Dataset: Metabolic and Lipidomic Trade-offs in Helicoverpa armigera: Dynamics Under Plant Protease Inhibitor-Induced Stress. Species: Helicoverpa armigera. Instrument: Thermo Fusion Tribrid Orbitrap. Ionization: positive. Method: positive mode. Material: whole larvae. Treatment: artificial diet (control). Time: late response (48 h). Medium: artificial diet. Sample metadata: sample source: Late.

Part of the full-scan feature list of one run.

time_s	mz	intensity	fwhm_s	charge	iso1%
760	668.6185	1.9e5	14	-	-
760	588.5714	1.8e5	12	-	-
761	197.1527	7.5e5	18	2	15
761	790.6532	6.2e5	14	1	59
761	606.5823	3.9e5	11	1	52
761	658.5741	3.8e5	7	1	58
761	829.6539	2.5e5	15	-	-
761	633.5067	2.3e5	20	1	60
761	789.5513	2.3e5	13	-	-
761	1121.8694	1.9e5	11	-	-
761	800.5555	1.7e5	25	-	-
761	622.5765	1.7e5	33	-	-
761	656.6180	1.3e5	14	-	-
761	295.2264	1.1e5	77	-	-
763	832.6532	8.9e5	16	-	-
763	576.5715	7.7e5	14	1	36
763	616.5640	6.0e5	12	1	44
763	197.1556	4.8e5	18	2	24
763	197.4032	3.2e5	20	-	-
763	933.7160	1.9e5	40	-	-
763	646.5738	1.9e5	16	-	-
763	807.5696	1.7e5	23	-	-
763	667.5701	1.4e5	9	-	-
763	203.0854	1.2e5	16	-	-
763	197.6542	8.9e4	12	-	-
763	197.2781	7.5e4	12	-	-
765	626.5718	7.9e5	12	1	43
765	823.6299	7.3e5	14	1	51
765	810.0905	4.8e5	12	-	-
765	599.5005	3.9e5	18	-	-
765	766.6550	3.4e5	14	-	-
765	801.1133	3.2e5	11	-	-
765	877.5728	2.7e5	18	-	-
765	631.5270	2.7e5	16	-	-
765	740.6391	2.5e5	11	-	-
765	804.6564	2.5e5	11	-	-
765	197.4061	2.3e5	18	-	-
765	202.0775	2.0e5	16	-	-
765	756.5560	1.9e5	31	-	-
765	635.5775	1.3e5	16	-	-
765	744.6490	1.1e5	9	-	-
765	599.3799	9.1e4	22	-	-
767	826.5725	8.2e5	14	1	38
767	751.7653	2.7e5	14	1	46
767	1014.5603	1.5e5	20	-	-
769	794.6036	6.9e5	16	1	64
769	837.6164	6.7e5	36	1	28
769	833.6579	5.0e5	16	1	38
769	946.5733	4.8e5	14	-	-
769	813.1160	4.3e5	9	-	-
769	354.4090	4.0e5	27	-	-
769	464.1429	3.9e5	157	-	-
769	868.5571	3.7e5	12	1	40
769	797.5860	3.7e5	18	-	-
769	788.5240	3.6e5	7	-	-
769	799.0992	3.3e5	16	-	-
769	796.1091	3.0e5	9	-	-
769	788.6960	3.0e5	16	-	-
769	817.1136	1.8e5	7	-	-
769	876.7286	1.7e5	25	-	-
769	429.0885	1.4e5	62	-	-
769	657.5432	1.1e5	9	-	-
770	652.5870	5.7e5	18	1	37
770	849.6076	3.6e5	9	1	38
770	782.0911	3.0e5	18	-	-
770	797.1117	2.9e5	7	-	-
770	907.7002	1.7e5	37	-	-
770	573.4851	1.6e5	16	-	-
772	568.5295	6.1e5	25	1	33
772	668.6548	5.1e5	14	1	54
772	659.5223	5.0e5	11	1	52
772	466.4979	3.1e5	11	1	40
772	701.5464	2.6e5	7	1	61
772	446.1190	2.5e5	117	-	-
772	648.5894	2.5e5	7	-	-
772	600.5037	1.7e5	7	-	-
772	704.6161	1.5e5	11	-	-
772	245.2260	7.8e4	13	-	-
774	295.2628	6.0e5	18	1	24
774	682.6340	5.6e5	13	-	-
774	620.5975	5.1e5	13	1	60
774	902.7443	5.1e5	24	1	69
774	1188.0327	4.1e5	15	1	77
774	660.5897	2.8e5	16	-	-
774	802.5684	9.7e4	16	-	-
776	721.5946	3.0e5	18	-	-
776	890.7435	1.9e5	15	1	64
776	590.5867	9.9e4	7	-	-
776	512.5033	8.5e4	45	-	-
776	658.5096	7.7e4	18	-	-
776	685.5365	7.2e4	7	-	-
778	341.3046	7.9e5	13	1	21
778	597.5449	6.9e5	11	1	37
778	758.2223	6.9e5	11	1	49
778	338.3414	6.5e5	121	-	-
778	716.6397	6.4e5	13	1	48
778	635.5007	5.5e5	15	1	48
778	602.5867	4.9e5	9	1	40
778	883.6999	4.5e5	24	-	-
778	852.7284	3.6e5	13	-	-
778	608.5978	3.1e5	9	-	-
778	755.5019	2.9e5	17	1	42
778	384.3469	2.5e5	61	1	28
778	884.6768	2.5e5	11	1	61
778	761.2192	2.0e5	9	-	-
778	768.6293	1.9e5	11	-	-
778	305.2682	1.5e5	117	-	-
778	340.2923	1.4e5	15	-	-
778	314.2767	1.4e5	9	-	-
778	813.6455	1.3e5	17	-	-
778	311.1850	1.0e5	52	-	-
778	567.5343	9.9e4	11	-	-
778	577.3669	8.5e4	13	-	-
778	548.5035	7.3e4	16	-	-
779	605.5500	7.8e5	13	1	43
779	623.5608	5.1e5	11	1	60
779	876.8020	3.2e5	13	-	-
779	713.5306	2.8e5	15	1	36
779	874.7864	2.3e5	15	-	-
779	718.5972	1.7e5	9	-	-
779	509.5484	1.1e5	7	-	-
779	540.5349	9.9e4	52	-	-
779	905.6050	9.3e4	20	-	-
779	926.6932	6.9e4	19	-	-
781	784.6827	4.5e5	9	1	53
781	661.5172	3.1e5	15	1	43
781	698.2546	2.1e5	9	-	-
781	699.2552	1.8e5	9	-	-
781	642.5675	1.5e5	18	-	-
783	668.5824	2.0e5	13	1	46
783	706.5981	1.4e5	15	1	53
783	297.2785	1.2e5	9	-	-
785	694.5980	7.8e5	11	1	40
785	596.5614	7.6e5	19	1	35
785	610.6134	5.5e5	13	1	36
785	884.7029	2.4e5	24	-	-
785	553.5189	1.8e5	11	-	-
785	726.6396	1.8e5	15	1	60
785	692.6192	1.6e5	15	1	60
785	904.6003	1.6e5	31	-	-
785	570.5455	1.5e5	11	-	-
785	699.5535	1.2e5	11	-	-
785	877.7307	1.2e5	37	-	-
785	957.7873	1.1e5	24	-	-
785	692.6545	1.0e5	7	-	-
785	589.5555	9.4e4	9	-	-
785	687.5326	7.7e4	9	-	-
785	538.5386	6.4e4	34	-	-
787	671.5583	6.6e5	15	1	59
787	892.7600	5.1e5	13	1	60
787	897.7152	4.5e5	15	1	48
787	662.6059	4.5e5	13	1	45
787	783.6361	3.7e5	21	1	42
787	628.3742	3.7e5	15	1	47
787	607.5662	3.1e5	11	1	37
787	720.6140	2.9e5	9	1	56
787	782.6036	2.3e5	15	1	45
787	866.7448	2.2e5	15	1	61
787	871.6995	2.1e5	11	1	61
787	552.5714	1.7e5	13	-	-
787	666.6387	1.7e5	26	-	-
787	777.6199	1.4e5	41	-	-
787	391.2840	1.4e5	85	-	-
787	806.6037	1.3e5	9	-	-
787	601.5164	1.3e5	25	-	-
787	833.7063	9.6e4	32	-	-
787	710.6095	9.0e4	9	-	-
787	652.6232	8.1e4	11	-	-
787	712.6451	8.0e4	13	-	-
787	888.5328	6.8e4	7	-	-
789	624.5973	5.0e5	9	1	34
789	661.5377	4.6e5	15	1	43
789	825.6446	3.1e5	15	1	40
789	858.7184	2.7e5	25	1	63
789	684.6499	2.2e5	13	1	40
789	918.7757	1.7e5	19	1	58
789	632.5963	1.2e5	20	-	-
789	664.6249	1.1e5	13	-	-
789	854.7419	9.6e4	20	-	-
789	859.6992	7.9e4	9	-	-
789	696.6500	6.9e4	11	-	-
791	725.6067	2.2e5	13	1	53
791	406.3289	2.0e5	65	-	-
791	794.6870	1.1e5	13	-	-
791	604.6027	9.6e4	8	-	-
792	910.7493	7.9e5	17	1	39
792	744.5922	3.2e5	11	1	56
792	915.7058	2.7e5	13	1	65
792	923.7314	1.9e5	10	1	68
792	644.5956	1.4e5	12	-	-
792	889.6889	1.1e5	13	1	81
794	828.6474	5.5e5	28	1	65
794	786.6367	4.9e5	26	1	64
794	884.7336	3.7e5	19	1	47
794	654.6026	3.7e5	11	1	42
794	703.5622	3.3e5	8	1	48
794	824.6138	3.1e5	15	1	49
794	776.6159	3.0e5	36	-	-
794	650.6443	2.5e5	13	1	47
794	815.6629	2.2e5	15	1	41
